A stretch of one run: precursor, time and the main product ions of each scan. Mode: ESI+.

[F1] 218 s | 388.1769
    70.064   13
    83.084   4
    86.059   7
    86.095   7
    110.071   5
    114.054   5
    215.138   12
    216.142   14
    351.175   4
    379.172   11
    379.673   4
    386.246   7
    388.178   100

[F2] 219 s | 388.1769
    70.064   11
    72.079   6
    83.085   6
    86.059   5
    86.096   6
    110.070   3
    129.101   3
    215.139   7
    216.143   13
    379.174   7
    386.245   6
    388.178   100

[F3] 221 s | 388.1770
    70.064   12
    72.079   7
    83.085   5
    86.059   5
    86.096   12
    110.070   6
    129.102   5
    215.139   6
    216.144   9
    351.181   7
    379.174   8
    388.180   100

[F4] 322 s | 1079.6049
    200.139   4
    215.139   5
    228.134   8
    308.197   16
    325.188   6
    391.235   4
    409.245   12
    537.305   8
    620.342   5
    636.374   3
    638.353   19
    639.355   6
    764.432   3
    852.484   34
    853.488   15
    854.490   4
    865.481   5
    1079.612   100

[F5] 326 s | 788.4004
    70.064   4
    104.052   3
    120.080   8
    195.113   5
    217.134   4
    226.118   7
    234.108   4
    245.127   4
    266.124   16
    323.171   10
    331.160   20
    332.163   4
    426.740   4
    428.213   76
    429.216   18
    430.219   3
    476.262   10
    788.401   100

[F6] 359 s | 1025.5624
    245.114   11
    342.181   16
    455.266   23
    456.269   6
    472.292   8
    486.271   9
    554.334   6
    555.331   9
    583.325   63
    584.328   21
    653.404   6
    682.394   15
    781.463   15
    782.466   7
    827.432   57
    828.435   25
    829.438   7
    1025.569   100

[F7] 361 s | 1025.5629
    245.114   10
    342.181   16
    455.265   23
    456.268   6
    472.292   8
    486.271   8
    554.334   6
    555.331   9
    583.324   62
    584.327   21
    653.402   6
    682.393   15
    781.462   16
    782.465   7
    827.432   57
    828.434   26
    829.437   7
    1025.569   100

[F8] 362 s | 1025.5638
    245.115   10
    342.182   16
    455.266   24
    456.269   6
    472.293   7
    486.271   8
    554.336   6
    555.333   9
    583.325   60
    584.329   21
    653.404   6
    682.395   16
    683.398   6
    781.464   14
    827.433   52
    828.436   23
    829.439   6
    1025.570   100

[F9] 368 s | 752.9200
    70.064   11
    169.132   7
    197.128   15
    215.139   50
    226.119   7
    244.128   7
    263.138   20
    296.196   33
    316.186   8
    340.160   8
    360.191   100
    361.194   13
    367.269   7
    395.265   12
    653.359   19
    654.365   8
    751.369   13
    752.923   21

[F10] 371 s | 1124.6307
    341.182   8
    342.181   11
    344.181   12
    454.230   4
    455.266   11
    456.269   3
    472.240   6
    472.293   4
    583.324   31
    584.328   10
    653.403   4
    682.392   4
    781.461   17
    782.463   7
    926.498   39
    927.501   20
    928.505   6
    1124.635   100

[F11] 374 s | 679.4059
    70.064   7
    72.080   3
    116.071   5
    183.149   3
    211.144   3
    213.123   100
    214.126   11
    229.155   5
    243.133   2
    312.192   3
    326.208   12
    679.406   6

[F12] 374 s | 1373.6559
    229.155   1
    440.250   11
    441.253   3
    553.335   2
    554.335   1
    755.396   1
    821.332   1
    916.403   1
    917.407   1
    934.415   10
    935.421   5
    936.418   1
    1025.563   1
    1086.547   1
    1145.510   1
    1146.518   1
    1356.641   1
    1373.661   100

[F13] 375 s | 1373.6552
    229.153   1
    440.250   12
    441.253   3
    553.333   2
    554.338   1
    755.396   1
    821.332   1
    916.406   1
    934.414   10
    935.418   5
    936.420   1
    1025.565   1
    1086.547   1
    1145.509   2
    1146.511   1
    1356.636   1
    1373.661   100

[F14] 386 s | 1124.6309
    342.181   10
    344.181   12
    454.230   5
    455.265   13
    456.268   3
    472.240   7
    472.290   4
    555.328   3
    583.323   36
    584.327   12
    653.403   5
    682.392   4
    781.461   18
    782.464   8
    926.497   42
    927.500   21
    928.504   6
    1124.634   100

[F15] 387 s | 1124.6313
    342.180   10
    344.181   12
    454.229   5
    455.265   13
    456.268   3
    472.240   8
    472.291   4
    555.331   3
    583.324   36
    584.327   12
    653.402   5
    682.393   4
    781.461   18
    782.463   8
    926.497   40
    927.500   20
    928.502   6
    1124.635   100

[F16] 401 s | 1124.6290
    342.180   10
    344.181   13
    454.229   5
    455.265   12
    456.268   3
    472.239   6
    472.291   4
    583.324   31
    584.325   9
    585.328   3
    653.402   4
    682.391   3
    781.459   15
    782.461   7
    926.497   38
    927.499   18
    928.502   6
    1124.633   100

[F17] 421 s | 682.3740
    70.064   18
    86.095   4
    116.070   3
    130.050   3
    147.076   14
    215.137   3
    217.133   5
    226.155   13
    227.103   5
    229.155   6
    244.129   100
    245.131   16
    326.209   3
    340.134   3
    440.251   3
    561.338   4
    680.865   3
    682.374   24

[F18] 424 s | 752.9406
    70.064   10
    72.080   4
    86.095   5
    126.054   4
    211.144   4
    215.138   7
    229.155   8
    263.139   28
    264.142   4
    326.208   9
    360.192   100
    361.195   22
    362.197   4
    459.262   4
    750.394   5
    750.446   4
    750.946   4
    752.942   19

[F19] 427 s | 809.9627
    70.065   8
    200.141   4
    215.139   12
    229.153   6
    244.130   4
    263.139   22
    264.142   4
    299.198   4
    301.249   6
    326.207   4
    360.191   100
    361.195   21
    362.199   4
    459.260   5
    638.354   4
    807.454   8
    807.954   7
    809.966   31

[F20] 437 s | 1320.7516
    197.128   1
    296.196   3
    342.178   1
    395.264   4
    455.264   2
    472.237   1
    492.315   2
    583.323   5
    584.327   2
    849.523   3
    850.529   2
    926.495   15
    927.498   7
    928.504   2
    977.578   7
    978.583   3
    1320.754   100

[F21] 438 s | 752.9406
    70.064   4
    72.080   2
    211.143   2
    263.139   25
    264.141   4
    360.191   100
    361.194   22
    362.197   3
    459.260   4
    752.942   12

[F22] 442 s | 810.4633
    70.065   3
    200.139   4
    228.135   2
    229.154   2
    263.140   21
    264.142   3
    360.192   100
    361.196   22
    362.199   3
    459.262   3
    810.465   19

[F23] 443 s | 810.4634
    70.064   4
    200.139   4
    228.135   3
    229.155   3
    263.139   23
    264.143   4
    360.192   100
    361.195   24
    362.199   4
    459.260   4
    638.351   3
    810.462   17

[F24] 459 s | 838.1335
    70.064   9
    229.155   7
    230.114   4
    244.129   8
    245.113   100
    246.116   13
    314.188   4
    340.158   6
    342.181   9
    355.162   4
    453.242   6
    455.265   7
    530.299   5
    583.325   11
    584.327   5
    653.361   11
    827.433   7
    838.134   58

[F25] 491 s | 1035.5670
    227.102   6
    245.113   99
    246.116   11
    308.198   7
    342.181   7
    344.182   47
    345.187   9
    373.169   6
    409.245   6
    455.266   6
    583.324   22
    584.329   8
    638.349   8
    827.429   20
    828.433   9
    926.495   7
    1032.611   12
    1035.571   100

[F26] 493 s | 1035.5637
    227.103   5
    245.113   100
    246.116   13
    342.179   6
    344.181   30
    345.187   5
    373.174   5
    409.243   6
    455.265   7
    583.324   17
    584.327   6
    638.346   8
    827.429   17
    828.429   9
    926.494   5
    930.521   6
    1032.605   10
    1035.570   75

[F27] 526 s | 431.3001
    70.064   4
    95.084   5
    110.071   13
    235.118   55
    236.121   9
    306.252   8
    431.300   100

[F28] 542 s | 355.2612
    79.053   5
    81.069   8
    95.085   7
    105.069   9
    107.085   8
    116.070   7
    119.085   14
    121.100   7
    133.101   8
    145.102   10
    147.117   8
    159.117   9
    161.131   6
    171.117   6
    199.148   5
    213.165   9
    239.178   6
    355.263   100

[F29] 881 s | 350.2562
    85.100   9
    95.084   15
    112.026   38
    131.001   100
    149.011   15
    223.048   22
    295.194   60
    313.204   51
    313.271   14
    331.216   25
    350.256   86

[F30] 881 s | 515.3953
    71.085   4
    85.100   5
    95.085   8
    109.100   4
    112.027   45
    131.000   17
    223.048   37
    231.142   44
    240.147   8
    295.194   22
    296.195   6
    313.205   17
    331.216   8
    350.256   100
    350.758   43
    351.257   10
    387.239   23
    515.393   38

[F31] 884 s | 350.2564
    85.100   16
    112.027   44
    112.990   16
    131.000   92
    149.011   24
    223.046   32
    295.193   64
    313.203   60
    331.214   31
    350.255   100

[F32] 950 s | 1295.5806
    637.306   8
    638.308   4
    659.286   100
    660.290   34
    661.294   6
    977.435   17
    977.939   21
    978.433   10
    978.934   5
    1293.610   6
    1295.585   61

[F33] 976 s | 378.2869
    85.100   17
    112.027   54
    131.000   92
    149.011   16
    323.226   56
    341.237   35
    378.288   100

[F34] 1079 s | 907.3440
    887.373   2
    907.351   100

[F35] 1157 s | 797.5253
    195.003   100
    797.530   37

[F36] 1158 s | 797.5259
    195.003   100
    797.531   39

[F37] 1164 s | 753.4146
    119.087   4
    164.007   5
    753.420   100

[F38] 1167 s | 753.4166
    101.070   100
    102.075   6
    119.085   5
    164.007   7
    753.421   26

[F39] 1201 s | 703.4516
    419.184   3
    703.454   100

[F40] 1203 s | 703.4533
    563.503   4
    703.455   100

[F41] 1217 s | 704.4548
    263.128   3
    704.458   100

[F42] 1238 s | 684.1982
    73.046   65
    147.065   34
    149.044   33
    207.032   28
    221.084   54
    223.065   16
    225.042   22
    239.096   24
    266.998   19
    281.052   26
    285.009   19
    341.017   51
    342.020   18
    355.070   37
    359.029   44
    429.088   40
    430.090   16
    684.202   100

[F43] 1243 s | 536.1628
    73.046   31
    147.065   52
    148.066   9
    149.044   34
    207.033   9
    221.085   15
    225.043   7
    281.051   100
    282.051   23
    283.048   11
    299.062   60
    300.062   13
    326.965   14
    344.976   10
    503.107   23
    504.109   10
    519.138   13
    536.165   13

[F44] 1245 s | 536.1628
    73.046   27
    147.065   51
    149.044   30
    207.032   8
    221.084   12
    281.051   100
    282.052   23
    283.048   10
    299.062   54
    300.062   12
    326.966   15
    344.977   9
    415.038   10
    503.107   27
    504.109   13
    519.139   18
    520.139   8
    536.166   16

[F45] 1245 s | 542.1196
    283.049   13
    284.049   8
    542.122   100

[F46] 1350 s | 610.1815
    73.046   100
    147.065   52
    149.044   38
    221.084   77
    222.085   15
    239.095   31
    266.999   71
    268.001   15
    281.051   51
    282.052   17
    285.009   46
    299.062   30
    326.966   12
    355.070   100
    356.070   36
    357.068   17
    400.984   21
    610.184   74

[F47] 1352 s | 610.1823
    73.046   82
    147.065   49
    149.044   33
    221.084   68
    222.085   14
    239.095   24
    266.998   63
    268.000   15
    281.051   57
    282.051   13
    285.010   41
    299.061   28
    326.966   10
    355.069   100
    356.070   33
    357.068   16
    400.985   19
    610.183   66

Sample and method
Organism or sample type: Burkholderia
Acquired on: impact
Sample: time: 24 h; strain: Burkholderia dolosa AU0645; extract: solid-phase extraction; medium: LB
Project: Burkholderia trimethoprim LB
